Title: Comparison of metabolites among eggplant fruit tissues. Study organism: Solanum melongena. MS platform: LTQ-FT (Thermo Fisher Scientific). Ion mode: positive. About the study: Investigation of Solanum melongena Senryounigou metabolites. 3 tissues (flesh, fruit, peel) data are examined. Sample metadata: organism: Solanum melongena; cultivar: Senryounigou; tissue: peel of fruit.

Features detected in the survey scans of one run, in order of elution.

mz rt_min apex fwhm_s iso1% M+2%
906.267 14.06 4.2e3 11 - -
166.086 14.06 3.2e3 11 - -
207.113 14.06 3.2e3 11 - -
970.341 14.06 1.8e3 14 - -
556.364 14.06 1.5e3 8 - -
391.274 14.06 7.0e2 144 - -
1101.817 14.06 6.2e2 16 - -
610.234 14.06 4.7e2 16 - -
379.039 14.11 2.0e3 122 - -
723.139 14.11 6.8e2 22 - -
723.177 14.15 3.6e3 22 28 -
808.289 14.15 3.0e3 19 40 -
758.215 14.15 2.4e3 20 - -
1119.694 14.15 9.5e2 276 - -
1103.628 14.15 4.4e2 33 - -
705.166 14.20 2.7e3 22 - -
1103.785 14.20 9.3e2 19 - -
1120.783 14.20 6.4e2 19 - -
378.016 14.25 1.3e3 46 - -
382.030 14.25 7.6e2 54 - -
811.397 14.29 6.2e2 28 - -
376.019 14.34 1.0e3 24 - -
405.197 14.34 8.0e2 59 - -
551.832 14.34 4.9e2 20 - -
1000.353 14.43 2.1e3 11 - -
377.041 14.43 1.1e3 110 - -
266.233 14.43 8.7e2 45 - -
1102.579 14.43 6.0e2 25 - -
838.203 14.43 4.5e2 10 - -
531.318 14.48 4.2e3 10 - -
544.261 14.48 1.6e3 10 - -
458.694 14.48 1.4e3 41 - -
235.173 14.48 1.1e3 34 - -
810.850 14.48 1.0e3 20 - -
198.185 14.48 9.4e2 72 - -
645.284 14.48 8.6e2 21 - -
1119.776 14.48 7.0e2 24 - -
838.296 14.52 4.1e3 12 52 -
252.142 14.52 2.1e3 10 - -
811.921 14.52 1.7e3 50 - -
609.230 14.52 1.1e3 20 - -
1102.623 14.52 1.1e3 36 - -
376.032 14.52 9.5e2 43 - -
810.894 14.52 7.9e2 98 - -
811.328 14.52 7.4e2 56 - -
838.250 14.56 1.1e3 10 - -
235.185 14.59 8.2e2 42 - -
381.036 14.59 7.1e2 12 - -
304.641 14.63 7.8e2 160 - -
811.344 14.63 7.2e2 26 - -
458.192 14.67 2.3e3 21 - -
1124.682 14.67 1.1e3 68 - -
501.281 14.71 3.9e3 9 - -
1351.832 14.71 3.8e3 14 88 -
125.569 14.71 3.5e3 9 - -
485.313 14.71 2.9e3 11 - -
125.570 14.71 2.7e3 9 - -
810.942 14.71 2.1e3 99 - -
641.417 14.71 2.1e3 18 - -
125.567 14.71 2.0e3 7 - -
125.570 14.71 2.0e3 11 - -
125.567 14.71 1.3e3 11 - -
391.276 14.71 1.0e3 26 - -
125.568 14.75 4.2e3 11 - -
251.148 14.75 2.3e3 11 - -
304.634 14.75 1.4e3 197 - -
811.377 14.75 1.4e3 18 - -
1140.617 14.75 1.4e3 23 - -
1101.577 14.75 1.1e3 97 - -
1102.786 14.78 1.6e3 18 - -
359.676 14.86 1.6e3 11 - -
1140.746 14.86 7.2e2 34 - -
368.681 14.90 2.1e3 13 - -
376.032 14.90 1.1e3 15 - -
381.035 14.90 9.0e2 11 - -
1146.756 14.90 7.9e2 11 - -
1118.641 14.90 6.5e2 56 - -
811.463 14.90 5.5e2 13 - -
266.232 14.90 5.4e2 13 - -
551.853 14.95 1.4e3 58 - -
376.019 14.95 1.1e3 18 - -
810.851 14.95 6.7e2 13 - -
487.256 14.99 3.4e3 21 - -
304.639 14.99 1.0e3 51 - -
810.829 14.99 8.6e2 13 - -
235.136 15.04 2.7e3 15 - -
662.187 15.04 2.6e3 10 - -
117.570 15.04 1.3e3 12 - -
583.277 15.08 2.4e3 16 - -
1123.678 15.08 2.4e3 20 - -
117.571 15.08 2.2e3 10 - -
1118.776 15.08 1.3e3 21 - -
378.016 15.12 1.5e3 23 - -
391.295 15.12 8.9e2 51 - -
469.318 15.16 3.3e3 12 - -
1335.838 15.16 2.3e3 15 89 -
811.920 15.16 1.9e3 68 - -
470.321 15.16 1.7e3 10 - -
1139.566 15.16 8.9e2 24 - -
378.029 15.20 9.1e2 68 - -
1104.707 15.20 8.1e2 56 - -
472.245 15.25 1.6e3 13 - -
405.448 15.25 7.8e2 25 - -
382.028 15.25 6.1e2 23 - -
378.015 15.34 1.6e3 16 - -
705.166 15.34 1.1e3 30 - -
470.230 15.34 1.0e3 23 - -
811.375 15.34 5.9e2 25 - -
1119.820 15.34 5.7e2 17 - -
267.170 15.38 3.9e3 11 - -
540.947 15.38 1.9e3 44 - -
236.184 15.38 1.4e3 27 - -
380.038 15.38 9.6e2 159 - -
625.290 15.38 5.5e2 22 - -
609.229 15.43 8.8e2 68 - -
379.046 15.43 5.2e2 27 - -
390.168 15.47 3.7e3 11 - -
624.224 15.47 2.7e3 22 46 -
235.185 15.47 8.3e2 43 - -
610.298 15.47 6.8e2 50 - -
377.031 15.47 4.8e2 19 - -
249.206 15.52 9.1e2 34 - -
1118.812 15.52 8.7e2 30 - -
603.219 15.57 2.1e3 14 - -
249.206 15.57 1.0e3 60 - -
198.185 15.57 8.4e2 40 - -
391.292 15.57 7.0e2 30 - -
1118.688 15.61 1.3e3 50 - -
478.230 15.61 1.1e3 16 - -
810.851 15.61 8.2e2 24 - -
389.107 15.66 3.9e3 13 - -
406.135 15.66 2.6e3 11 - -
304.641 15.66 1.1e3 43 - -
324.207 15.66 9.4e2 35 - -
1101.534 15.66 8.8e2 37 - -
540.947 15.70 2.3e3 23 - -
389.097 15.70 9.9e2 11 - -
609.319 15.70 7.6e2 24 - -
811.463 15.70 5.9e2 24 - -
265.157 15.74 2.7e3 13 - -
265.159 15.74 1.7e3 10 - -
405.173 15.74 1.4e3 13 - -
469.354 15.74 1.2e3 39 - -
381.036 15.74 9.3e2 34 - -
378.040 15.79 2.2e3 32 - -
355.094 15.79 1.8e3 13 - -
378.047 15.79 8.7e2 15 - -
448.180 15.82 2.9e3 7 - -
266.232 15.82 1.3e3 40 - -
376.032 15.82 1.1e3 35 - -
235.187 15.82 5.5e2 37 - -
743.273 15.87 2.0e3 15 102 -
378.020 15.87 1.2e3 230 - -
376.019 15.87 1.2e3 52 - -
611.290 15.87 8.6e2 24 - -
391.284 15.95 3.6e3 138 - -
609.307 15.95 2.2e3 145 - -
470.229 15.95 2.1e3 22 - -
810.393 15.95 2.1e3 17 49 -
544.215 15.99 4.0e3 22 - -
478.728 15.99 3.5e3 27 65 -
1494.682 15.99 3.2e3 12 - -
117.570 15.99 2.6e3 9 - -
236.140 15.99 2.5e3 9 - -
117.569 15.99 1.7e3 9 - -
1139.614 15.99 1.5e3 12 - -
811.377 15.99 1.5e3 22 - -
810.963 15.99 1.3e3 177 - -
810.829 15.99 1.2e3 88 - -
448.172 16.02 3.8e3 14 - -
235.133 16.02 3.5e3 11 - -
1101.616 16.10 1.2e3 72 - -
362.144 16.10 1.2e3 12 - -
1102.784 16.10 8.0e2 26 - -
543.713 16.14 3.9e3 27 - -
617.235 16.14 3.8e3 15 - -
235.184 16.19 1.2e3 28 - -
743.273 16.23 2.0e3 13 108 -
609.230 16.23 1.0e3 21 - -
573.291 16.27 2.1e3 10 - -
236.184 16.27 1.3e3 53 - -
378.029 16.27 9.0e2 16 - -
378.047 16.31 8.3e2 10 - -
540.612 16.36 2.0e3 11 80 -
810.349 16.36 9.5e2 16 - -
1102.622 16.36 7.1e2 23 - -
1101.748 16.40 1.6e3 50 - -
1118.688 16.40 1.2e3 23 - -
1101.532 16.40 8.8e2 23 - -
304.639 16.40 8.7e2 26 - -
376.053 16.45 7.0e2 16 - -
470.229 16.49 3.4e3 35 - -
1174.387 16.49 1.5e3 16 - -
609.242 16.49 1.3e3 8 - -
266.232 16.49 1.1e3 23 - -
304.640 16.49 1.1e3 53 - -
249.206 16.53 1.6e3 15 - -
1101.783 16.53 1.4e3 37 - -
610.260 16.53 1.2e3 53 - -
499.328 16.57 4.2e3 9 - -
842.320 16.57 1.3e3 16 - -
840.369 16.57 1.3e3 40 - -
1185.273 16.57 1.3e3 24 - -
1102.751 16.57 9.4e2 22 - -
266.149 16.61 2.5e3 12 - -
502.264 16.61 2.5e3 19 - -
502.272 16.61 2.3e3 16 - -
610.296 16.61 1.7e3 25 - -
810.461 16.61 1.5e3 57 - -
378.043 16.61 1.2e3 22 - -
810.874 16.65 1.7e3 37 - -
1141.660 16.65 1.7e3 21 - -
823.336 16.65 1.7e3 16 - -
1119.780 16.65 1.7e3 17 - -
377.041 16.65 1.3e3 57 - -
811.921 16.68 2.2e3 27 - -
502.238 16.72 3.1e3 19 - -
840.345 16.72 1.4e3 40 - -
502.221 16.72 1.3e3 19 - -
747.781 16.76 3.9e3 43 - -
854.335 16.76 2.6e3 29 - -
840.273 16.80 2.6e3 27 52 -
540.613 16.80 1.3e3 13 - -
266.232 16.80 1.2e3 18 - -
822.261 16.80 1.2e3 25 - -
1185.480 16.80 9.7e2 12 - -
378.042 16.84 1.1e3 15 - -
376.029 16.89 1.8e3 60 - -
609.256 16.93 2.9e3 649 - -
609.244 16.93 9.3e2 20 - -
235.177 17.02 1.3e3 100 - -
824.325 17.06 2.5e3 37 - -
474.216 17.09 4.1e3 8 - -
603.218 17.09 3.9e3 12 - -
474.305 17.09 3.2e3 8 - -
474.190 17.09 2.6e3 10 - -
474.333 17.09 1.6e3 8 - -
735.275 17.12 3.5e3 11 - -
1494.699 17.12 3.1e3 21 - -
810.372 17.12 2.5e3 602 - -
376.024 17.12 1.6e3 80 - -
235.173 17.12 1.5e3 33 - -
474.290 17.15 3.8e3 14 - -
708.737 17.18 3.7e3 16 61 -
829.149 17.18 3.5e3 10 - -
829.351 17.18 3.3e3 10 - -
810.943 17.18 2.2e3 18 - -
899.818 17.28 2.3e3 14 - -
900.618 17.31 3.8e3 12 - -
1271.334 17.31 3.5e3 8 - -
900.417 17.35 4.0e3 20 - -
536.260 17.35 2.2e3 10 - -
900.215 17.41 3.7e3 20 - -
266.232 17.41 1.8e3 10 - -
378.029 17.41 1.3e3 36 - -
470.229 17.45 3.7e3 16 - -
378.016 17.45 2.0e3 57 - -
502.239 17.45 1.5e3 16 - -
380.022 17.45 1.3e3 12 - -
1190.383 17.48 3.2e3 22 - -
236.184 17.48 3.0e3 28 - -
379.038 17.48 2.5e3 84 - -
177.544 17.48 2.0e3 24 - -
355.073 17.52 4.1e3 22 - -
356.088 17.52 3.6e3 18 - -
177.545 17.52 3.4e3 16 - -
728.171 17.52 3.4e3 18 - -
376.048 17.52 1.4e3 30 - -
1102.621 17.52 1.3e3 18 - -
355.057 17.52 1.2e3 10 - -
726.260 17.55 4.0e3 14 54 -
355.062 17.55 2.0e3 22 - -
355.053 17.55 1.5e3 22 - -
177.546 17.58 4.2e3 12 - -
372.120 17.58 3.0e3 10 - -
391.284 17.58 2.8e3 26 - -
177.554 17.58 2.7e3 8 - -
726.154 17.58 1.8e3 12 - -
118.366 17.58 1.6e3 8 - -
355.123 17.62 3.6e3 16 - -
378.021 17.62 1.4e3 53 - -
726.208 17.65 3.8e3 16 47 -
727.190 17.65 2.2e3 20 - -
355.130 17.65 1.8e3 17 - -
376.029 17.68 2.6e3 34 - -
236.120 17.75 2.4e3 7 - -
1117.283 17.78 4.1e3 7 - -
829.596 17.81 3.5e3 21 - -
687.732 17.81 2.4e3 14 - -
810.461 17.81 1.5e3 30 - -
708.737 17.84 3.4e3 22 80 -
829.396 17.88 3.5e3 24 - -
694.740 17.88 3.2e3 29 - -
504.307 17.88 3.2e3 13 - -
235.176 17.88 2.2e3 90 - -
810.872 17.91 1.7e3 25 - -
376.032 17.91 1.6e3 18 - -
691.332 17.94 3.2e3 18 - -
717.269 17.94 2.7e3 15 - -
504.341 17.94 1.5e3 12 - -
380.039 17.98 1.7e3 59 - -
378.014 18.01 1.6e3 10 - -
810.325 18.01 1.2e3 16 - -
810.372 18.05 1.9e3 30 - -
1101.617 18.05 1.7e3 10 - -
707.148 18.10 3.6e3 15 46 -
1271.331 18.10 3.1e3 27 - -
707.114 18.10 2.8e3 13 - -
811.921 18.10 2.2e3 17 - -
695.717 18.10 2.1e3 13 - -
810.943 18.10 1.6e3 21 - -
1289.342 18.14 3.8e3 15 - -
707.196 18.14 3.3e3 10 - -
709.713 18.14 1.6e3 15 - -
916.561 18.23 2.8e3 13 - -
810.439 18.26 1.7e3 51 - -
502.231 18.30 2.4e3 9 - -
306.403 18.32 3.8e3 8 - -
306.401 18.32 3.4e3 7 - -
1177.875 18.32 3.2e3 10 - -
920.504 18.32 2.1e3 10 - -
920.366 18.35 3.8e3 14 - -
306.420 18.35 3.3e3 7 - -
1494.707 18.35 3.1e3 35 - -
306.412 18.35 2.6e3 10 - -
459.644 18.38 3.8e3 11 47 -
306.398 18.38 3.6e3 7 - -
459.569 18.38 3.3e3 8 - -
306.423 18.38 3.1e3 7 - -
459.656 18.38 2.9e3 10 - -
306.742 18.38 2.8e3 13 - -
539.629 18.38 2.8e3 21 - -
459.575 18.38 2.6e3 13 - -
920.042 18.38 2.1e3 8 165 -
376.032 18.38 1.7e3 15 - -
266.232 18.38 1.6e3 15 - -
379.039 18.41 3.1e3 33 - -
1437.499 18.46 3.0e3 15 - -
311.113 18.65 3.9e3 7 - -
293.102 18.65 2.4e3 19 - -
1227.345 18.65 2.2e3 14 - -
810.461 18.65 1.9e3 18 - -
937.143 18.65 1.7e3 11 - -
235.185 18.65 1.5e3 28 - -
811.919 18.69 2.3e3 24 - -
236.184 18.81 2.0e3 62 - -
810.959 18.81 1.5e3 26 - -
473.152 18.81 1.2e3 14 - -
555.282 18.85 3.9e3 15 - -
376.023 18.85 1.3e3 28 - -
810.943 18.89 1.8e3 60 - -
1175.859 18.93 2.4e3 33 - -
1181.449 18.93 1.9e3 17 - -
376.050 18.97 1.3e3 12 - -
610.298 19.05 1.3e3 18 - -
378.039 19.08 4.2e3 13 - -
1227.450 19.08 3.8e3 16 - -
919.168 19.11 1.6e3 27 - -
304.634 19.11 1.4e3 24 - -
982.285 19.14 4.2e3 16 - -
707.182 19.14 3.1e3 10 - -
733.756 19.14 2.8e3 12 - -
810.327 19.14 1.8e3 23 - -
803.228 19.14 1.4e3 13 - -
609.229 19.23 1.7e3 110 - -
1161.865 19.27 2.3e3 26 - -
378.029 19.36 1.7e3 21 - -
1155.464 19.41 1.1e3 24 - -
1147.357 19.45 2.6e3 32 - -
810.873 19.45 2.1e3 26 - -
376.048 19.45 1.6e3 105 - -
679.735 19.62 2.7e3 13 133 -
757.199 19.67 3.9e3 19 - -
919.229 19.67 1.9e3 42 - -
1162.364 19.71 2.6e3 45 95 -
741.267 19.75 3.5e3 11 - -
1285.317 19.89 4.0e3 13 - -
376.032 19.89 1.4e3 53 - -
1101.627 19.89 1.3e3 21 - -
609.243 19.98 1.4e3 18 - -
1161.865 20.02 1.9e3 21 - -
1118.688 20.02 1.9e3 26 - -
378.028 20.02 1.2e3 21 - -
1213.334 20.06 3.5e3 10 63 -
380.038 20.10 1.8e3 68 - -
610.260 20.10 1.1e3 62 - -
304.640 20.10 1.1e3 31 - -
1176.866 20.15 2.6e3 71 - -
304.634 20.15 1.4e3 21 - -
810.944 20.19 1.8e3 50 - -
710.713 20.24 1.7e3 18 - -
811.464 20.24 8.2e2 13 - -
681.244 20.28 3.5e3 13 - -
740.765 20.28 2.3e3 18 - -
1480.530 20.28 2.0e3 16 - -
379.039 20.33 2.7e3 42 - -
1241.381 20.33 1.6e3 16 - -
1102.788 20.33 1.3e3 49 - -
1299.099 20.37 2.3e3 10 195 -
376.019 20.37 2.0e3 192 - -
